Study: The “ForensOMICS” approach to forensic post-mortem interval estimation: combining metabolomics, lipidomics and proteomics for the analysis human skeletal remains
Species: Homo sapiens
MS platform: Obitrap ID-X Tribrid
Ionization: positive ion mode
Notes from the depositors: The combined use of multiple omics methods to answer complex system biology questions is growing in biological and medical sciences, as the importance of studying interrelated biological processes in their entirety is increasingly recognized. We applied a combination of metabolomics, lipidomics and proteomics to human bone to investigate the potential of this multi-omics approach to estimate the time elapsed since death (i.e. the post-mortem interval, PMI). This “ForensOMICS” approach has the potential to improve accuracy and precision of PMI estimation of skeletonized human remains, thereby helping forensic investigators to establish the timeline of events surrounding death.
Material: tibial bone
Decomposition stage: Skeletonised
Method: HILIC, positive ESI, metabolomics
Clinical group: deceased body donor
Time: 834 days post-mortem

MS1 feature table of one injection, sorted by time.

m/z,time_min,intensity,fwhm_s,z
708.509,6.51,7.0e4,4,-
626.396,6.51,6.7e4,23,-
134.071,6.52,1.1e5,5,-
655.078,6.52,7.5e4,15,3
173.103,6.53,6.4e4,5,-
196.069,6.54,6.8e4,4,-
173.459,6.55,1.1e5,4,-
498.266,6.55,7.5e4,5,-
169.108,6.56,2.5e5,6,-
152.093,6.56,2.1e5,5,-
327.238,6.58,9.2e4,5,-
268.176,6.58,6.4e4,7,-
537.675,6.61,3.5e5,27,-
582.035,6.61,2.3e5,12,-
493.649,6.61,2.3e5,29,-
523.668,6.61,1.6e5,2,-
228.170,6.61,1.5e5,5,-
555.853,6.61,1.5e5,2,-
800.057,6.61,1.5e5,6,-
215.150,6.61,1.4e5,5,-
508.993,6.61,1.3e5,8,-
821.568,6.61,1.3e5,6,1
401.261,6.61,1.2e5,6,-
328.197,6.61,1.0e5,8,-
165.102,6.61,8.7e4,5,-
798.499,6.61,8.1e4,34,-
230.157,6.61,7.8e4,7,-
673.495,6.61,7.3e4,9,-
342.176,6.61,7.3e4,10,-
929.573,6.61,6.7e4,6,2
945.651,6.61,6.3e4,5,-
120.080,6.62,1.3e5,5,-
611.720,6.62,7.4e4,4,-
142.097,6.62,7.1e4,6,-
386.203,6.63,2.4e5,5,1
753.971,6.63,2.2e5,6,-
799.555,6.63,1.7e5,9,-
599.880,6.63,1.6e5,7,-
611.386,6.63,1.5e5,23,-
341.181,6.63,1.4e5,9,-
626.062,6.63,1.3e5,22,-
864.036,6.63,1.2e5,6,-
479.308,6.63,1.1e5,30,-
582.370,6.63,1.0e5,9,-
258.155,6.63,1.0e5,20,-
901.622,6.63,1.0e5,3,-
636.778,6.63,8.2e4,2,-
321.191,6.63,8.1e4,6,-
612.503,6.63,7.3e4,3,-
472.312,6.63,7.2e4,4,-
147.120,6.63,6.9e4,6,-
569.304,6.63,6.9e4,5,-
684.429,6.63,6.7e4,5,3
820.511,6.63,6.6e4,11,-
514.389,6.63,6.4e4,12,-
134.117,6.64,1.6e5,6,-
640.402,6.64,9.5e4,13,3
128.081,6.65,1.3e5,6,-
254.053,6.65,1.0e5,5,-
261.155,6.66,3.0e5,7,1
189.123,6.66,2.2e5,6,-
171.076,6.66,1.8e5,6,-
198.087,6.66,1.5e5,6,-
142.049,6.66,1.2e5,6,-
114.055,6.66,9.5e4,7,-
272.207,6.66,6.6e4,5,-
120.101,6.68,2.0e5,5,-
127.097,6.70,1.6e5,2,-
168.113,6.70,1.3e5,5,-
139.097,6.71,2.4e5,4,-
428.213,6.74,8.7e4,11,-
127.097,6.75,2.9e5,4,-
118.097,6.75,2.6e5,5,-
302.181,6.75,1.2e5,6,-
245.160,6.76,1.4e5,5,-
571.247,6.78,1.6e5,5,1
144.101,6.79,3.2e5,4,-
611.051,6.79,2.0e5,2,-
398.203,6.79,1.9e5,6,1
173.459,6.79,1.8e5,7,-
553.019,6.79,1.5e5,2,-
592.752,6.79,1.3e5,6,-
602.441,6.79,1.2e5,6,-
420.185,6.79,1.2e5,5,-
443.261,6.79,1.1e5,4,-
734.310,6.79,1.1e5,5,1
553.724,6.79,1.0e5,6,-
621.769,6.79,1.0e5,5,-
272.207,6.79,9.5e4,3,-
138.068,6.79,9.3e4,2,-
594.323,6.79,9.1e4,3,1
427.229,6.79,9.0e4,3,-
102.091,6.79,8.9e4,10,-
597.045,6.79,8.5e4,10,-
534.387,6.79,7.9e4,8,-
607.762,6.79,7.5e4,2,-
468.388,6.79,7.3e4,7,-
521.771,6.80,1.6e5,64,-
201.159,6.80,1.4e5,5,-
410.787,6.81,9.9e4,8,-
172.119,6.81,8.1e4,5,-
405.260,6.82,2.4e5,4,1
902.125,6.82,1.1e5,3,-
513.269,6.82,9.9e4,6,-
369.189,6.82,8.6e4,6,-
583.408,6.82,8.2e4,6,-
924.138,6.82,8.0e4,5,-
594.945,6.82,7.5e4,9,-
588.276,6.82,6.7e4,5,-
907.561,6.82,6.7e4,2,-
489.805,6.84,1.7e5,8,-
428.798,6.84,6.4e4,7,-
143.117,6.85,1.1e5,5,-
126.091,6.85,1.1e5,5,-
168.113,6.85,1.0e5,6,-
275.159,6.85,1.0e5,5,-
412.219,6.87,1.3e5,7,-
199.143,6.87,7.1e4,8,-
313.150,6.88,1.8e5,5,-
864.536,6.88,1.3e5,3,-
258.192,6.88,1.1e5,4,-
534.051,6.88,1.1e5,5,-
769.480,6.88,1.1e5,5,1
460.291,6.88,1.0e5,6,-
197.128,6.88,1.0e5,3,-
469.240,6.88,8.3e4,9,-
613.329,6.88,8.0e4,5,-
866.096,6.88,7.8e4,4,-
284.171,6.88,7.8e4,19,-
313.197,6.88,7.7e4,3,-
379.248,6.88,7.5e4,3,-
155.105,6.88,7.1e4,4,-
216.170,6.88,6.8e4,4,-
358.207,6.88,6.4e4,8,-
127.072,6.89,1.1e5,6,-
200.102,6.90,8.5e4,7,-
157.108,6.92,3.1e5,6,-
313.222,6.92,2.5e5,6,1
132.101,6.92,6.5e4,7,-
224.139,6.94,7.4e4,8,-
399.198,6.95,2.2e5,5,1
173.459,6.95,2.0e5,3,-
948.717,6.95,1.6e5,22,-
550.417,6.95,1.6e5,5,-
901.623,6.95,1.3e5,2,-
416.285,6.95,1.3e5,5,-
521.334,6.95,1.2e5,12,-
460.311,6.95,1.2e5,12,-
470.296,6.95,1.2e5,5,-
491.223,6.95,1.2e5,5,-
286.175,6.95,1.2e5,5,-
371.276,6.95,9.6e4,5,-
549.061,6.95,9.3e4,7,-
651.483,6.95,9.1e4,2,-
637.113,6.95,8.5e4,8,-
235.143,6.95,7.9e4,4,-
611.720,6.95,7.6e4,6,-
887.607,6.95,7.4e4,6,-
226.118,6.95,7.1e4,9,-
240.180,6.95,7.0e4,13,-
480.425,6.95,6.4e4,8,-
382.172,6.97,1.5e5,5,-
203.102,6.97,1.1e5,4,-
728.586,6.97,1.1e5,9,1
444.256,6.97,1.0e5,5,-
327.165,6.97,1.0e5,8,-
533.716,6.97,1.0e5,7,-
257.124,6.97,9.7e4,5,-
721.504,6.97,9.4e4,11,-
578.413,6.97,8.7e4,13,-
363.165,6.97,7.8e4,5,-
597.750,6.97,7.6e4,4,3
421.180,6.97,6.8e4,4,-
386.203,6.97,6.7e4,6,-
439.229,6.97,6.5e4,6,-
698.382,6.98,7.6e4,5,-
158.092,6.98,6.3e4,3,-
548.392,6.99,1.9e5,4,-
141.958,6.99,1.3e5,8,-
373.219,6.99,1.2e5,4,-
580.428,6.99,1.1e5,3,-
523.668,6.99,1.0e5,6,-
727.024,6.99,1.0e5,3,-
192.138,6.99,9.5e4,36,-
182.984,6.99,7.9e4,9,-
352.197,6.99,7.2e4,6,-
408.787,6.99,7.0e4,9,-
653.412,6.99,6.4e4,6,-
398.203,6.99,6.3e4,5,-
483.255,7.00,2.7e5,3,1
173.460,7.00,1.8e5,3,-
814.574,7.00,1.7e5,3,-
799.555,7.00,1.6e5,6,-
372.259,7.00,1.6e5,12,-
740.462,7.00,1.5e5,5,-
467.300,7.00,1.3e5,3,-
525.265,7.00,1.3e5,7,-
328.232,7.00,1.2e5,12,-
495.255,7.00,1.1e5,6,-
705.010,7.00,1.1e5,6,-
